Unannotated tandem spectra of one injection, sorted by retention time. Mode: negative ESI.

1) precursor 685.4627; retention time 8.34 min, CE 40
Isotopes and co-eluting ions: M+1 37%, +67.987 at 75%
MAJOR (>25%): 297.2430; 365.2375; 300.9818; 279.2355
MINOR (<25%): 255.2348; 267.0755; 66.0672; 81.0369

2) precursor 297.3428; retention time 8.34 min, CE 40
MAJOR (>25%): 279.2333; 155.1073; 251.2387; 295.2315

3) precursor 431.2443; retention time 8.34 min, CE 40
MAJOR (>25%): 213.8088; 399.2189; 110.9747; 363.2162; 158.9781; 112.9846; 295.2290; 226.9665; 213.8348; 98.0011; 99.0089
MINOR (<25%): 301.0096; 130.9840; 299.2033; 300.9684; 114.9888; 385.1935; 301.2219; 357.7463; 390.9883; 152.9966; 160.0990; 78.9584; 118.0811; 69.8858; 411.0017; 350.1115; 76.9873

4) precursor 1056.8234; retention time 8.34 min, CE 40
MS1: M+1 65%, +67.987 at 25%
MAJOR (>25%): 300.9865; 297.2475; 221.7550; 281.2514; 736.4991
MINOR (<25%): 1020.2922; 785.5886; 711.2033; 217.8586; 218.1634; 261.0292; 241.9653

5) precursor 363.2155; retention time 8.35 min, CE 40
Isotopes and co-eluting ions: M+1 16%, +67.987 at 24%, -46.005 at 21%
MAJOR (>25%): 295.2279; 363.2156; 158.9778
MINOR (<25%): 130.9826; 317.2096; 226.9657; 277.2170; 300.9766; 195.1382; 114.9887

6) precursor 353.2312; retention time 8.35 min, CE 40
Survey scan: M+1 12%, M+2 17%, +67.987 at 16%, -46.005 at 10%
MAJOR (>25%): 285.2433
MINOR (<25%): 148.9567; 216.9443; 96.9593; 163.1140; 120.9621; 177.0937; 285.2092; 300.9670; 266.9895; 312.9948; 301.0069; 295.2311; 332.9955

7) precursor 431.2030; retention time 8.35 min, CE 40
MAJOR (>25%): 213.9112; 110.9747; 399.2184; 158.9781; 112.9843; 363.2154; 295.2269; 98.0006
MINOR (<25%): 99.0083; 226.9687; 300.9790; 130.9842; 213.8858; 385.1937; 299.2044; 114.9886; 152.9965; 355.2313; 195.1403; 302.9893; 204.7583; 404.1954; 69.9319

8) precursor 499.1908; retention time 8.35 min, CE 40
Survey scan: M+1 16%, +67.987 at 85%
MAJOR (>25%): 112.9848; 301.0028; 158.9779; 110.9758; 226.9687; 363.2206; 295.2329; 130.9833; 300.9617
MINOR (<25%): 399.2188

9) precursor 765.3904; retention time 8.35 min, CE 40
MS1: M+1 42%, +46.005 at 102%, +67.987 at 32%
MAJOR (>25%): 300.9854; 710.8820
MINOR (<25%): 283.9277; 233.2235; 125.0145; 54.9466; 104.9171

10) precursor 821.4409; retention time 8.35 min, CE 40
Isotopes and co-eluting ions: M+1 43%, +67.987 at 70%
MAJOR (>25%): 213.8345; 300.9950
MINOR (<25%): 62.4412; 87.2666; 125.2902; 127.0321; 148.6258; 63.6439; 129.7518

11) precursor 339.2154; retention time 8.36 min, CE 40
MAJOR (>25%): 271.2281; 339.2156; 215.0129
MINOR (<25%): 59.0126; 225.2252; 297.2487; 183.0139; 278.9890; 300.9706; 271.1792; 298.9961; 169.1607; 290.9874; 318.9876

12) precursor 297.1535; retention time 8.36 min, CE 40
MAJOR (>25%): 279.2325; 295.2336; 251.2418; 155.1090

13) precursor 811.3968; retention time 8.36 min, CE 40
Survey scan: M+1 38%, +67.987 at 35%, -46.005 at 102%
MAJOR (>25%): 215.8771; 300.9857; 215.9022
MINOR (<25%): 215.9174; 249.8021; 333.2433; 600.3510; 383.0608; 418.9368; 483.3889; 102.0187; 450.9787; 162.8015; 433.2908; 298.3468

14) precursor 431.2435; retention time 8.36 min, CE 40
MAJOR (>25%): 110.9746; 399.2188; 112.9842; 158.9780; 226.9664; 431.2484; 363.2146; 300.9764; 130.9837; 295.2323; 98.0005
MINOR (<25%): 114.9888; 99.0080; 299.2051; 355.2339; 123.0450; 152.9960; 301.0179; 385.1921; 411.0043; 332.4026; 301.2194; 85.0999

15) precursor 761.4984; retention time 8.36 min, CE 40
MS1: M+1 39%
MAJOR (>25%): 216.0007; 300.9930; 215.9753
MINOR (<25%): 295.2313; 234.8598; 698.7068; 488.9601; 59.9827

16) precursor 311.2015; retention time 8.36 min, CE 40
MAJOR (>25%): 174.9554; 146.9603
MINOR (<25%): 183.0115; 98.9549; 149.0963; 118.9653; 242.9437

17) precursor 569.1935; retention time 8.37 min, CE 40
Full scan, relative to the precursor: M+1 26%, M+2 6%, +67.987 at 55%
MAJOR (>25%): 112.9845; 297.2436; 365.2301
MINOR (<25%): 180.9726; 301.0119; 248.9634; 300.9688

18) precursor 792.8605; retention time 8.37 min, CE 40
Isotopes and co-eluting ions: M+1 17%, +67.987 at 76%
MAJOR (>25%): 301.0068; 710.7327; 300.9652
MINOR (<25%): 331.9112; 79.1129; 634.3383; 82.0181

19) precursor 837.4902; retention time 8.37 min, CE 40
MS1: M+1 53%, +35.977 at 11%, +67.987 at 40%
MAJOR (>25%): 300.9908; 216.2579; 216.2365; 279.2350
MINOR (<25%): 216.2106; 293.3034; 387.3900; 255.7803; 334.8807; 398.9410; 375.3947

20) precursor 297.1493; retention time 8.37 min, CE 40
MAJOR (>25%): 279.2331; 295.2270; 251.2385

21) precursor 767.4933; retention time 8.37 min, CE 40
MAJOR (>25%): 300.9919; 279.2315; 277.2211; 710.4072
MINOR (<25%): 255.2364; 544.4250; 152.9969; 477.9799; 429.3186; 258.2302; 346.3650; 56.9247

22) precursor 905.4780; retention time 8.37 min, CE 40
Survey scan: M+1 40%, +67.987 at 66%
MAJOR (>25%): 214.1260
MINOR (<25%): 300.9775; 383.0158; 466.8061; 236.8460; 700.1088; 360.7758; 225.9691

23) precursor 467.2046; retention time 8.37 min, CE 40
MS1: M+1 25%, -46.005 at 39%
MAJOR (>25%): 467.2045; 399.2180; 300.9984; 301.2166
MINOR (<25%): 75.0394; 83.0949

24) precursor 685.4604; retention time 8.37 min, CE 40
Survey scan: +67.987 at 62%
MAJOR (>25%): 300.9982; 221.7464; 279.2364; 300.9441; 365.2343; 297.2514; 109.1201; 273.7455

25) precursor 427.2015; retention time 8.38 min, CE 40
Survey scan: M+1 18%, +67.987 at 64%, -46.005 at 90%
MAJOR (>25%): 381.1961; 112.9844
MINOR (<25%): 222.9604; 154.9744; 301.0126; 300.9685; 351.1910; 86.9857; 290.9527; 427.2038; 349.1740; 353.2049

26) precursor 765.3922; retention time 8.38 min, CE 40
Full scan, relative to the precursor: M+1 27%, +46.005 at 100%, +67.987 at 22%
MAJOR (>25%): 301.0092; 300.9670; 710.5388; 71.0131
MINOR (<25%): 175.0665; 222.0346; 308.8969; 230.2529; 442.8813; 118.9362

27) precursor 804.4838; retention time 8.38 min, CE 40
MAJOR (>25%): 281.2482; 218.0060; 255.2330
MINOR (<25%): 744.5640; 300.9931; 152.9969; 78.9584; 168.0439; 362.7650; 646.4981; 255.8848

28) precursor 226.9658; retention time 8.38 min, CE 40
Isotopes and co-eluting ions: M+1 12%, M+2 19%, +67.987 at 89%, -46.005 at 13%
MAJOR (>25%): 158.9779; 130.9827
MINOR (<25%): 114.9876; 102.9876; 178.9947; 210.9769; 163.0003; 86.9937; 142.9934; 206.9898; 92.9953; 140.9956; 70.9980; 181.0729

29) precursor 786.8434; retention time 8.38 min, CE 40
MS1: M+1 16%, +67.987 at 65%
MAJOR (>25%): 301.0015
MINOR (<25%): 710.5210; 404.6530; 715.2140; 147.8691

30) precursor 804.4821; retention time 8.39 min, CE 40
MAJOR (>25%): 281.2489; 255.2322
MINOR (<25%): 300.9713; 301.0147; 279.2380; 78.9584; 744.5732; 152.9959; 92.0833; 580.9487; 74.0874; 137.0616

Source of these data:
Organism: Triticum aestivum
Acquired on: Thermo Q Exactive HF-X Orbitrap
Preparation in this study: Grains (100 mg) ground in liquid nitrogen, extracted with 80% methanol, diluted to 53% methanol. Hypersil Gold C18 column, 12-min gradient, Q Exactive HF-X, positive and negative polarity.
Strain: Zhoumai 22
Extract: 80% methanol
Method: negative polarity, C18
Material: grain
Sample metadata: chromatography: Reversed phase; Thermo Hypersil GOLD C18 (100 x 2.1mm, 1.9um)
Dataset: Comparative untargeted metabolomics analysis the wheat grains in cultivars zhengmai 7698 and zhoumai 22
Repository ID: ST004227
